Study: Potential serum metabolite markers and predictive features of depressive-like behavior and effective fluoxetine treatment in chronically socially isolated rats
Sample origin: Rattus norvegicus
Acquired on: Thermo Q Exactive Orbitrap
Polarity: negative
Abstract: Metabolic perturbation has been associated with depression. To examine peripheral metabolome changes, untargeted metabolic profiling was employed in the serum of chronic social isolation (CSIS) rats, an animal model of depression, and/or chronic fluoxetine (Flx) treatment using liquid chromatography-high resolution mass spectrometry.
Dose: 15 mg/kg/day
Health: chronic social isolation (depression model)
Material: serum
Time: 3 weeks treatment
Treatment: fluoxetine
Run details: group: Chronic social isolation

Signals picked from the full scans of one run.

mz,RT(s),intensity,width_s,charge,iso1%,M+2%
155.9530,370,1.5e4,40,-,-,-
146.9842,370,1.5e4,96,-,-,-
98.0257,370,1.4e4,26,-,-,-
173.9633,370,1.3e4,36,-,-,-
73.0365,370,1.3e4,13,-,-,-
420.1484,370,1.2e4,40,-,-,-
119.0265,370,1.1e4,33,-,-,-
126.0322,370,1.1e4,23,-,-,-
236.0602,370,1.0e4,26,-,-,-
458.0387,370,1.0e4,13,-,-,-
220.0358,370,9.6e3,46,-,-,-
89.0225,373,4.1e5,46,-,-,-
286.0025,373,3.7e5,13,1,12,-
221.0671,373,1.4e5,16,1,8,-
71.0139,373,1.2e5,46,-,-,-
288.1086,373,6.2e4,20,-,-,-
89.0157,373,5.6e4,53,-,-,-
72.9932,373,4.6e4,56,-,-,-
233.0476,373,3.6e4,50,-,-,-
231.0319,373,2.1e4,36,-,-,-
305.0334,373,1.1e4,23,-,-,-
153.0204,376,2.2e5,13,-,-,-
109.0307,376,2.2e5,13,-,-,-
247.0029,376,8.7e4,13,-,-,-
217.0528,376,7.9e4,66,-,-,-
268.0494,376,4.8e4,13,-,-,-
723.4968,376,3.4e4,23,1,53,-
695.4661,376,2.1e4,17,-,-,-
201.0387,376,1.7e4,40,-,-,-
99.0461,376,1.6e4,73,-,-,-
121.0056,376,1.6e4,40,-,-,-
90.0196,376,1.3e4,33,-,-,-
486.1454,376,1.0e4,20,-,-,-
278.0701,379,1.4e5,17,-,-,-
146.9671,379,6.3e4,26,-,-,-
738.5076,379,4.0e4,20,-,-,-
767.5435,379,2.3e4,20,-,-,-
173.0828,379,2.1e4,20,-,-,-
229.0832,379,1.9e4,26,-,-,-
764.5242,379,1.4e4,13,-,-,-
